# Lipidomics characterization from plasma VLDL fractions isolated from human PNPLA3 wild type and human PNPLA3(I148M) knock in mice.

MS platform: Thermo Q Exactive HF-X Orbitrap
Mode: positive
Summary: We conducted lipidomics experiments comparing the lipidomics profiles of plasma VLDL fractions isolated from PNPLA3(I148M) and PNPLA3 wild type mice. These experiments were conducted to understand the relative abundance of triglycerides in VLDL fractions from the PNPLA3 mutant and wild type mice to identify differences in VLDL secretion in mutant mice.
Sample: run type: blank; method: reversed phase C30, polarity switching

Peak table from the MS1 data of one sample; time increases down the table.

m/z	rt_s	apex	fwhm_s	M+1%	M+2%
317.1567	1172	3.1e5	115	-	-
255.0748	1172	2.9e5	20	-	-
283.2245	1172	2.9e5	38	-	-
249.1706	1172	2.4e5	9	-	-
715.7063	1172	2.4e5	5	-	-
215.0790	1173	4.5e5	292	-	-
567.4918	1173	2.8e5	12	-	-
730.6590	1173	2.8e5	11	-	-
604.5861	1173	2.6e5	39	-	-
336.3258	1174	3.0e5	31	-	-
239.0801	1174	3.0e5	30	-	-
259.1399	1174	2.6e5	7	-	-
392.3133	1174	4.2e5	169	-	-
207.0853	1174	2.9e5	26	-	-
948.9150	1174	2.9e5	8	-	-
690.6409	1174	2.8e5	15	-	-
425.3659	1174	2.6e5	16	-	-
938.0089	1174	2.5e5	16	-	-
341.2662	1174	2.4e5	7	-	-
707.4916	1174	2.3e5	8	-	-
339.1772	1174	2.2e5	9	-	-
855.7872	1174	2.1e5	8	-	-
332.1489	1175	3.7e5	36	-	-
201.1597	1175	3.4e5	42	-	-
628.4995	1175	3.2e5	5	-	-
354.3364	1175	2.6e5	24	-	-
388.2539	1175	2.4e5	17	-	-
747.7623	1175	2.3e5	5	-	-
251.1860	1176	5.3e5	296	-	-
860.7649	1176	3.0e5	4	-	-
213.0866	1176	2.9e5	12	-	-
755.6774	1176	2.6e5	15	-	-
227.1865	1176	2.4e5	6	-	-
244.1403	1176	2.2e5	9	-	-
649.6577	1176	2.1e5	18	-	-
761.6725	1177	4.7e5	62	-	-
266.1726	1177	3.2e5	167	-	-
228.2321	1177	2.7e5	25	-	-
272.9696	1177	2.5e5	10	-	-
311.1438	1177	2.3e5	16	-	-
575.5518	1177	2.0e5	7	-	-
579.5734	1178	4.1e5	105	-	-
681.5950	1178	3.3e5	27	-	-
664.6434	1178	3.0e5	26	-	-
523.4906	1178	2.8e5	33	-	-
325.1613	1178	2.7e5	11	-	-
746.5631	1178	2.4e5	17	-	-
415.2111	1179	3.5e5	54	-	-
328.2538	1179	3.3e5	16	-	-
583.5674	1179	3.2e5	11	-	-
715.7073	1179	3.2e5	10	-	-
687.6741	1179	3.1e5	4	-	-
869.9148	1179	2.9e5	20	-	-
604.5860	1179	2.7e5	31	-	-
205.0746	1179	2.1e5	8	-	-
333.1880	1180	3.2e5	17	-	-
761.2206	1180	2.7e5	18	-	-
751.6329	1180	2.5e5	11	-	-
313.9961	1181	2.3e5	6	-	-
927.9200	1181	4.2e5	6	-	-
566.5602	1181	3.2e5	7	-	-
632.6173	1181	3.0e5	29	-	-
512.3011	1181	2.3e5	8	-	-
223.1177	1182	3.4e5	139	-	-
381.1493	1182	3.3e5	73	-	-
204.1172	1182	3.0e5	19	-	-
817.8164	1182	2.6e5	13	-	-
341.1931	1183	2.7e5	17	-	-
453.3250	1183	2.6e5	11	-	-
766.7181	1184	3.7e5	44	-	-
510.4779	1184	3.3e5	39	-	-
551.2407	1184	3.0e5	27	-	-
266.1474	1184	2.9e5	9	-	-
670.6327	1184	2.7e5	7	-	-
956.9560	1184	2.7e5	7	-	-
625.6150	1184	2.3e5	6	-	-
231.1450	1185	3.6e5	129	-	-
659.6023	1185	3.2e5	12	-	-
630.6380	1185	3.1e5	7	-	-
719.6493	1185	3.1e5	19	-	-
226.9514	1185	2.7e5	17	-	-
265.1657	1185	2.5e5	13	-	-
469.3933	1185	2.5e5	6	-	-
739.6006	1186	3.1e5	11	-	-
615.4874	1187	2.4e5	18	-	-
344.2278	1188	3.5e5	101	-	-
224.8137	1188	3.2e5	17	-	-
984.9879	1188	2.8e5	11	-	-
325.1613	1188	2.2e5	7	-	-
212.1492	1189	2.6e5	11	-	-
409.3121	1189	2.4e5	7	-	-
740.7088	1189	4.7e5	7	-	-
672.6849	1189	4.1e5	20	-	-
761.6913	1189	3.6e5	24	-	-
523.4905	1189	2.8e5	8	-	-
489.4782	1189	2.6e5	11	-	-
341.1932	1189	2.1e5	5	-	-
680.5787	1190	3.1e5	18	-	-
707.6456	1190	2.9e5	10	-	-
339.0515	1190	2.8e5	23	-	-
244.1404	1190	2.7e5	6	-	-
929.9279	1190	2.5e5	8	-	-
685.6593	1190	2.4e5	19	-	-
606.5810	1191	5.7e5	32	-	-
224.8164	1191	3.3e5	9	-	-
390.2977	1191	3.0e5	12	-	-
248.1868	1191	2.5e5	10	-	-
687.7104	1191	2.3e5	12	-	-
239.1043	1191	2.2e5	7	-	-
255.1813	1193	3.9e5	232	-	-
255.0748	1194	2.9e5	7	-	-
630.6375	1194	2.3e5	4	-	-
766.7195	1195	3.3e5	6	-	-
730.6853	1195	3.2e5	9	-	-
207.0852	1195	3.1e5	23	-	-
1027.9133	1195	2.2e5	10	-	-
344.2277	1196	3.5e5	16	-	-
860.7650	1196	3.4e5	57	-	-
224.1756	1196	3.4e5	65	-	-
212.1492	1196	3.1e5	9	-	-
319.2842	1196	3.1e5	10	-	-
607.6060	1196	2.9e5	25	-	-
260.1353	1196	2.7e5	10	-	-
276.1066	1197	4.2e5	202	-	-
772.6757	1197	2.9e5	11	-	-
714.6589	1197	2.8e5	7	-	-
227.1867	1197	2.2e5	6	-	-
635.6373	1198	5.2e5	74	-	-
272.1547	1198	3.1e5	21	-	-
339.0515	1198	3.1e5	9	-	-
227.1002	1199	3.7e5	78	-	-
940.8825	1199	3.1e5	5	-	-
239.0800	1199	2.8e5	16	-	-
510.4042	1199	2.6e5	10	-	-
700.7164	1199	2.6e5	20	-	-
579.5527	1200	2.8e5	8	-	-
338.2174	1200	2.2e5	7	-	-
409.2546	1201	4.0e5	90	-	-
1267.1364	1201	3.4e5	9	-	-
364.3419	1202	4.5e5	157	-	-
761.2204	1202	2.7e5	5	-	-
437.3607	1203	3.8e5	96	-	-
755.6768	1203	2.7e5	13	-	-
246.1277	1203	4.8e5	275	-	-
1498.4124	1203	4.3e5	4	-	-
489.4781	1203	3.2e5	7	-	-
336.3258	1203	3.1e5	47	-	-
523.4905	1203	2.8e5	18	-	-
235.1300	1203	2.6e5	16	-	-
289.1620	1203	2.5e5	9	-	-
455.3772	1203	2.4e5	9	-	-
241.1293	1203	2.2e5	5	-	-
319.1724	1204	3.7e5	78	-	-
576.5907	1204	3.4e5	58	-	-
1266.1322	1204	3.4e5	9	-	-
855.7873	1204	3.0e5	18	-	-
730.6847	1204	3.0e5	10	-	-
333.1880	1204	3.0e5	10	-	-
843.8465	1204	2.8e5	12	-	-
226.9513	1204	2.4e5	14	-	-
243.1089	1205	3.7e5	53	-	-
381.1492	1205	3.2e5	11	-	-
994.0715	1205	2.9e5	9	-	-
210.1600	1205	2.7e5	6	-	-
365.1358	1205	2.5e5	10	-	-
255.0747	1205	2.5e5	9	-	-
295.1876	1205	2.3e5	7	-	-
1013.0184	1206	3.4e5	11	-	-
265.1655	1206	2.8e5	11	-	-
814.7140	1206	2.8e5	9	-	-
213.0980	1206	2.7e5	21	-	-
938.9473	1206	2.7e5	8	-	-
542.4267	1206	2.2e5	6	-	-
989.8622	1207	3.4e5	15	-	-
647.6747	1207	3.3e5	54	-	-
816.8176	1207	3.2e5	14	-	-
664.6438	1207	3.1e5	23	-	-
775.7934	1207	2.8e5	9	-	-
567.4918	1207	2.6e5	10	-	-
332.1488	1208	3.2e5	23	-	-
952.9998	1209	3.0e5	16	84	-
510.4039	1209	2.7e5	10	-	-
611.5984	1210	3.8e5	84	-	-
792.7068	1210	3.7e5	12	-	-
269.1720	1210	3.1e5	3	-	-
223.1173	1210	2.8e5	19	-	-
957.9642	1210	2.8e5	6	-	-
228.2321	1210	2.7e5	7	-	-
644.4944	1210	2.6e5	12	-	-
244.1655	1210	4.0e5	179	-	-
1068.0776	1210	2.7e5	9	-	-
757.6923	1210	2.7e5	7	-	-
708.7040	1211	3.1e5	10	-	-
818.7233	1211	2.8e5	15	-	-
204.1173	1211	2.4e5	10	-	-
680.5778	1211	2.4e5	15	-	-
690.6411	1212	3.5e5	9	-	-
687.7108	1213	2.6e5	9	-	-
1230.1675	1214	4.6e5	3	-	-
687.6753	1214	2.8e5	7	-	-
1268.1640	1215	4.7e5	4	-	-
766.7219	1215	4.3e5	9	-	-
201.1596	1215	4.0e5	31	-	-
344.2277	1215	3.5e5	6	-	-
981.0302	1215	3.5e5	8	-	-
319.2841	1215	2.8e5	8	-	-
279.1814	1215	2.5e5	9	-	-
243.1088	1216	3.8e5	6	-	-
1028.9201	1216	3.1e5	6	-	-
212.1492	1216	2.8e5	9	-	-
659.6020	1216	2.1e5	5	-	-
1573.4326	1216	5.5e5	4	117	84
226.0990	1216	2.7e5	16	-	-
726.6106	1217	2.9e5	10	-	-
259.1397	1217	2.4e5	9	-	-
863.6922	1219	5.6e5	4	-	-
1222.1053	1219	4.5e5	7	93	-
227.1000	1219	3.3e5	12	-	-
269.1718	1219	3.1e5	7	-	-
762.7555	1219	3.0e5	10	-	-
317.1567	1219	2.9e5	12	-	-
313.9961	1219	2.7e5	4	-	-
244.1402	1219	2.4e5	7	-	-
664.6437	1220	3.6e5	6	-	-
363.3102	1220	3.5e5	172	-	-
285.1669	1220	3.4e5	180	-	-
950.9837	1220	3.3e5	4	-	-
255.0748	1220	2.7e5	10	-	-
896.7712	1221	4.7e5	5	-	-
1042.0264	1221	4.3e5	10	-	-
540.5171	1221	3.8e5	5	-	-
632.6172	1221	3.5e5	35	-	-
239.0800	1221	3.5e5	10	-	-
1000.9839	1221	3.1e5	13	-	-
595.5234	1221	2.8e5	27	-	-
789.7843	1222	4.1e5	38	-	-
780.7080	1222	3.7e5	19	-	-
1266.1331	1222	3.6e5	13	-	-
339.0513	1222	3.3e5	37	-	-
333.1880	1222	3.3e5	19	-	-
571.4614	1222	3.1e5	11	-	-
771.7686	1222	2.6e5	8	-	-
769.6931	1222	4.2e5	31	-	-
207.1239	1222	3.9e5	307	-	-
658.6685	1222	3.2e5	10	-	-
235.1549	1222	2.7e5	7	-	-
660.6487	1222	2.7e5	13	-	-
255.0852	1223	3.4e5	125	-	-
766.7209	1223	3.1e5	5	-	-
265.1655	1223	2.9e5	4	-	-
859.8862	1223	2.6e5	5	-	-
354.3364	1223	2.5e5	39	-	-
231.1591	1224	3.9e5	31	-	-
929.9294	1224	3.8e5	7	-	-
489.4781	1224	3.4e5	35	-	-
604.6218	1224	3.1e5	22	-	-
319.2841	1225	3.2e5	22	-	-
510.4043	1225	2.8e5	8	-	-
714.6589	1225	2.4e5	10	-	-
761.6881	1226	4.0e5	13	-	-
229.1546	1226	3.8e5	211	-	-
577.5119	1226	3.1e5	3	-	-
806.7236	1227	4.6e5	14	-	-
994.0711	1227	3.9e5	23	-	-
421.3519	1227	3.2e5	12	-	-
276.1189	1227	3.2e5	8	-	-
708.7051	1227	3.1e5	12	-	-
551.2410	1227	2.9e5	11	-	-
1648.4484	1228	5.1e5	3	-	-
1650.4480	1228	4.3e5	3	-	-
523.4905	1228	3.7e5	10	-	-
583.5677	1228	3.1e5	19	-	-
1021.1001	1228	2.9e5	8	-	-
211.1804	1228	2.7e5	4	-	-
526.5017	1229	4.1e5	144	-	-
546.2854	1229	3.7e5	136	-	-
231.0933	1229	3.6e5	56	-	-
607.6058	1229	2.9e5	6	-	-
966.9792	1229	3.5e5	13	-	-
743.6783	1229	3.1e5	11	-	-
1267.1511	1230	5.2e5	23	90	-
707.6449	1230	4.0e5	16	-	-
954.0052	1230	3.7e5	16	-	-
344.2280	1230	3.7e5	9	-	-
567.4920	1230	2.9e5	25	-	-
755.6768	1230	2.8e5	18	-	-
659.6020	1231	2.8e5	14	-	-
719.6494	1232	3.9e5	11	-	-
730.6849	1232	3.8e5	17	-	-
757.6932	1232	3.4e5	5	-	-
1069.0821	1232	2.9e5	3	-	-
207.1238	1233	4.0e5	49	-	-
901.9037	1233	3.8e5	3	-	-
455.3773	1233	3.8e5	10	-	-
269.1720	1233	3.2e5	7	-	-
228.2321	1233	2.7e5	17	-	-
952.9991	1234	4.3e5	26	-	-
761.6720	1234	3.3e5	7	-	-
981.0309	1234	2.9e5	3	-	-
363.3102	1235	4.0e5	32	-	-
726.6113	1235	2.8e5	5	-	-
803.8244	1235	3.1e5	14	-	-
1000.9824	1235	3.0e5	8	-	-
231.1450	1236	3.7e5	21	-	-
201.1597	1236	3.4e5	14	-	-
768.7087	1237	4.7e5	5	-	-
279.0931	1237	4.1e5	24	-	-
769.7145	1237	3.8e5	4	-	-
268.1020	1237	3.6e5	31	-	-
759.7964	1238	3.8e5	27	-	-
748.5252	1238	3.7e5	39	-	-
660.6485	1238	3.3e5	21	-	-
285.1671	1238	3.3e5	10	-	-
203.1389	1238	3.0e5	15	-	-
708.7037	1238	2.9e5	6	-	-
213.0981	1239	3.7e5	17	-	-
540.5169	1239	3.3e5	26	-	-
600.4682	1239	3.2e5	26	-	-
226.0990	1239	3.0e5	15	-	-
690.6411	1239	3.0e5	6	-	-
967.9848	1240	3.9e5	9	-	-
766.7199	1240	3.6e5	16	-	-
957.9633	1240	3.5e5	35	-	-
929.9304	1240	3.3e5	15	-	-
714.6596	1240	3.2e5	11	-	-
1266.1322	1240	3.0e5	7	-	-
972.9530	1240	2.6e5	18	-	-
947.9126	1241	3.1e5	5	-	-
584.4733	1241	2.6e5	10	-	-
750.7530	1242	3.3e5	10	-	-
359.1672	1242	4.6e5	165	-	-
595.5231	1242	3.3e5	14	-	-
232.1120	1242	3.3e5	5	-	-
846.7546	1243	4.1e5	16	-	-
943.9160	1243	3.9e5	13	-	-
675.7051	1243	3.7e5	43	-	-
214.1298	1243	3.6e5	104	-	-
255.0852	1243	3.0e5	25	-	-
719.6489	1244	3.3e5	6	-	-
685.6593	1244	3.0e5	10	-	-
872.7707	1245	3.5e5	12	-	-
1071.0583	1245	3.2e5	6	-	-
579.5529	1246	4.0e5	23	-	-
336.3258	1246	3.6e5	20	-	-
300.2015	1246	3.5e5	6	-	-
982.0356	1246	3.2e5	4	-	-
212.1492	1247	3.0e5	5	-	-
221.1395	1248	4.8e5	327	-	-
757.6919	1248	3.0e5	19	-	-
831.8551	1249	4.8e5	10	-	-
421.3518	1249	4.0e5	16	-	-
275.1228	1249	3.5e5	12	-	-
1057.0459	1249	3.3e5	14	-	-
226.0991	1249	3.1e5	8	-	-
290.2335	1249	2.7e5	11	-	-
765.7197	1249	4.2e5	32	-	-
435.4560	1249	4.0e5	24	-	-
475.4625	1249	3.9e5	6	-	-
700.7159	1249	3.9e5	52	-	-
969.8864	1249	3.7e5	9	-	-
1084.0717	1249	3.6e5	9	-	-
761.6915	1249	3.6e5	18	-	-
687.7114	1249	3.5e5	11	-	-
479.4825	1249	3.3e5	13	-	-
232.1121	1249	3.2e5	10	-	-
1124.1404	1249	3.1e5	7	-	-
845.8474	1250	4.2e5	7	-	-
549.5169	1250	3.8e5	26	-	-
632.6526	1250	3.5e5	15	-	-
635.6135	1250	3.2e5	12	-	-
814.7141	1251	3.4e5	8	-	-
607.5825	1251	2.9e5	5	-	-
354.3363	1253	3.6e5	3	-	-
703.7346	1253	3.5e5	11	-	-
300.2015	1253	3.5e5	11	-	-
950.9828	1253	3.4e5	7	-	-
266.1473	1253	2.9e5	8	-	-
1029.0147	1254	4.2e5	22	-	-
317.1568	1254	2.9e5	22	-	-
782.7236	1255	5.4e5	16	-	-
1023.0420	1255	3.7e5	8	-	-
708.7043	1255	3.5e5	16	-	-
834.7544	1255	4.9e5	17	-	-
957.9644	1255	4.9e5	13	-	-
523.4906	1255	3.2e5	22	-	-
790.7878	1255	3.2e5	16	-	-
899.8896	1255	3.0e5	7	-	-
575.5843	1255	2.9e5	4	-	-
272.9695	1255	2.8e5	7	-	-
319.1724	1256	4.1e5	39	-	-
214.1298	1256	3.4e5	9	-	-
204.1172	1256	2.7e5	7	-	-
910.9154	1256	2.6e5	5	-	-
728.7475	1257	4.6e5	60	-	-
253.2021	1257	4.5e5	27	-	-
246.1276	1257	4.3e5	24	-	-
269.1720	1257	3.4e5	10	-	-
344.2278	1257	3.4e5	13	-	-
705.5847	1257	3.3e5	4	-	-
254.1242	1257	3.2e5	45	-	-
